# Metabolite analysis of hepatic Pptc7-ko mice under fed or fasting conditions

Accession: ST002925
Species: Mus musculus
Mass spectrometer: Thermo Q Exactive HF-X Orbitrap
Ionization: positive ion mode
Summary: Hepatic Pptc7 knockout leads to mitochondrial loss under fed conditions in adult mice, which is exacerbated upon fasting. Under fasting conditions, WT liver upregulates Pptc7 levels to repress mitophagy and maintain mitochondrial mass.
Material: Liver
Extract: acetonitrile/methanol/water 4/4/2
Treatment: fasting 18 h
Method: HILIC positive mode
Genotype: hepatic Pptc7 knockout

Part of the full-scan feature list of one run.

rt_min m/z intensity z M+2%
11.11 504.258 3.3e5 - -
11.12 198.085 2.0e6 - -
11.12 334.582 1.0e6 1 -
11.12 333.785 8.0e5 - -
11.13 303.154 1.0e6 - -
11.13 276.119 7.4e5 - -
11.13 335.684 5.0e5 - -
11.13 332.697 4.5e5 - -
11.13 559.094 3.4e5 - -
11.14 348.201 4.0e6 1 -
11.14 250.110 2.3e6 - -
11.14 100.087 2.2e6 - -
11.14 106.086 1.9e6 - -
11.14 74.097 1.8e6 - -
11.14 203.102 1.7e6 - -
11.14 486.111 1.3e6 - -
11.14 322.131 5.3e5 - -
11.14 233.084 4.0e5 - -
11.15 173.092 3.2e6 1 -
11.15 347.024 2.0e6 1 -
11.15 111.056 1.7e6 1 -
11.15 444.031 1.6e6 - -
11.15 191.066 6.8e5 - -
11.15 188.055 3.7e5 - -
11.16 671.060 2.0e6 1 -
11.16 284.125 1.6e6 - -
11.16 198.089 1.3e6 - -
11.16 342.069 8.4e5 - -
11.16 590.089 8.2e5 - -
11.16 116.107 6.4e5 - -
11.16 973.114 5.2e5 - -
11.16 242.115 4.6e5 - -
11.16 189.087 4.3e5 - -
11.16 369.006 3.7e5 - -
11.17 244.094 1.6e6 - -
11.17 132.102 1.6e6 - -
11.17 134.081 1.4e6 - -
11.17 141.102 3.8e5 - -
11.17 82.066 2.7e6 1 -
11.17 233.149 2.5e6 1 -
11.17 128.071 2.4e6 - -
11.17 780.531 2.0e6 1 15
11.17 119.083 1.2e6 - -
11.17 80.050 9.8e5 - -
11.17 118.401 3.5e5 - -
11.17 117.773 3.3e5 - -
11.19 304.139 4.1e6 1 -
11.19 729.044 1.5e6 1 -
11.19 69.034 6.1e5 - -
11.19 927.058 5.1e5 - -
11.19 271.165 4.8e5 - -
11.19 260.149 3.5e5 - -
11.19 905.076 8.1e5 - -
11.19 133.061 7.6e5 - -
11.19 176.128 6.5e5 - -
11.20 603.023 3.2e6 1 -
11.20 422.035 3.0e6 1 -
11.20 581.041 1.5e6 1 -
11.20 297.048 7.8e5 - -
11.20 118.002 6.8e5 - -
11.20 809.010 5.6e5 - -
11.20 290.159 5.5e5 - -
11.20 522.202 4.2e5 - -
11.20 618.993 3.9e5 - -
11.21 162.246 4.2e6 - -
11.21 161.977 3.7e6 - -
11.22 161.607 2.2e6 - -
11.22 240.089 7.3e5 - -
11.22 161.064 5.0e5 - -
11.22 752.071 3.9e5 - -
11.23 162.619 2.2e6 - -
11.23 189.123 2.0e6 - -
11.23 491.031 3.6e5 - -
11.24 102.092 4.0e6 1 -
11.24 855.065 2.6e6 1 -
11.24 85.029 1.0e6 - -
11.24 339.069 9.0e5 - -
11.24 877.045 5.5e5 - -
11.24 507.010 3.6e5 - -
11.25 184.094 3.6e6 - -
11.25 175.107 5.0e5 - -
11.27 103.039 3.6e6 1 -
11.27 654.060 3.2e6 1 -
11.27 798.063 5.6e5 - -
11.27 525.182 4.9e5 - -
11.28 162.621 1.3e6 - -
11.28 719.082 8.4e5 - -
11.28 138.043 4.1e5 - -
11.29 371.036 3.7e6 1 -
11.29 162.151 1.1e6 - -
11.30 521.067 3.0e6 - -
11.30 288.143 2.6e6 1 -
11.30 165.119 7.6e5 - -
11.30 543.049 6.6e5 - -
11.30 262.103 6.3e5 - -
11.30 387.010 3.7e5 - -
11.30 302.159 3.3e5 - -
11.31 140.010 4.2e6 - -
11.31 161.977 3.2e6 - -
11.31 98.984 3.1e6 - -
11.31 192.050 2.9e6 - -
11.31 195.003 1.5e6 - -
11.31 345.034 1.0e6 - -
11.31 564.110 6.4e5 - -
11.31 163.170 3.4e5 - -
11.32 768.078 9.9e5 - -
11.33 162.246 3.1e6 1 -
11.33 270.109 2.9e6 1 -
11.33 161.981 1.2e6 - -
11.33 302.063 1.2e6 - -
11.33 284.053 1.0e6 - -
11.33 744.081 4.0e5 - -
11.34 147.076 4.2e6 1 -
11.34 130.050 2.3e6 1 -
11.34 161.608 1.5e6 - -
11.34 203.139 1.3e6 - -
11.34 247.093 7.7e5 - -
11.34 348.165 5.8e5 - -
11.34 171.076 3.9e5 - -
11.34 503.144 3.8e5 - -
11.34 356.075 3.6e5 - -
11.35 86.060 3.4e6 - -
11.35 87.044 3.1e6 - -
11.35 114.091 8.9e5 - -
11.35 160.097 8.6e5 - -
11.35 128.071 7.5e5 - -
11.35 186.087 7.2e5 - -
11.35 157.060 5.6e5 - -
11.35 282.100 4.1e5 - -
11.35 234.087 4.0e5 - -
11.35 184.090 3.3e5 - -
11.36 348.201 3.0e6 1 -
11.36 198.052 2.7e6 - -
11.36 444.031 1.9e6 1 -
11.36 239.031 4.9e5 - -
11.36 643.091 4.6e5 - -
11.37 606.084 2.2e6 1 10
11.37 152.070 2.0e6 - -
11.37 364.196 1.7e6 1 -
11.37 266.105 1.4e6 - -
11.37 431.118 9.9e5 - -
11.37 172.071 8.0e5 - -
11.37 628.065 3.8e5 - -
11.37 252.107 3.6e5 - -
11.38 258.110 2.2e6 1 -
11.38 74.097 1.8e6 - -
11.38 100.087 1.8e6 - -
11.38 148.097 1.3e6 - -
11.38 422.035 6.1e5 - -
11.38 97.076 3.7e5 - -
11.39 306.075 1.6e6 1 -
11.39 236.095 9.4e5 - -
11.39 276.155 7.0e5 - -
11.39 289.845 4.9e5 - -
11.39 318.190 4.4e5 - -
11.39 376.196 4.2e5 - -
11.39 309.129 3.7e5 - -
11.40 655.169 1.2e6 - -
11.40 111.044 7.4e5 - -
11.40 680.479 3.7e5 - -
11.41 118.123 7.8e5 - -
11.41 397.102 5.6e5 - -
11.41 340.080 4.7e5 - -
11.41 126.055 3.3e5 - -
11.42 315.058 1.9e6 - -
11.42 231.086 1.2e6 - -
11.42 253.068 5.0e5 - -
11.43 290.480 1.9e6 - -
11.43 289.835 1.4e6 1 -
11.43 664.171 1.1e6 1 -
11.43 312.140 8.3e5 - -
11.43 213.076 6.8e5 - -
11.43 337.040 4.5e5 - -
11.43 446.113 3.3e5 - -
11.44 205.053 2.6e6 1 -
11.44 85.029 1.6e6 - -
11.44 368.136 1.6e6 1 -
11.44 291.374 1.3e6 - -
11.44 145.049 1.3e6 - -
11.44 288.953 1.3e6 - -
11.45 570.998 4.6e5 - -
11.45 428.176 3.5e5 - -
11.46 165.051 1.8e6 - -
11.46 529.985 1.1e6 - -
11.46 140.002 4.5e5 - -
11.47 304.138 1.1e6 - -
11.47 69.045 5.1e5 - -
11.47 206.077 4.8e5 - -
11.47 167.048 3.5e5 - -
11.47 125.071 3.3e5 - -
11.48 222.055 1.2e6 - -
11.48 249.071 9.8e5 - -
11.48 225.207 9.2e5 - -
11.48 274.274 8.0e5 1 -
11.48 230.248 5.4e5 - -
11.48 227.125 4.7e5 - -
11.49 306.154 4.1e6 - -
11.49 112.051 2.3e6 - -
11.49 111.056 1.5e6 1 -
11.49 346.041 1.3e6 1 -
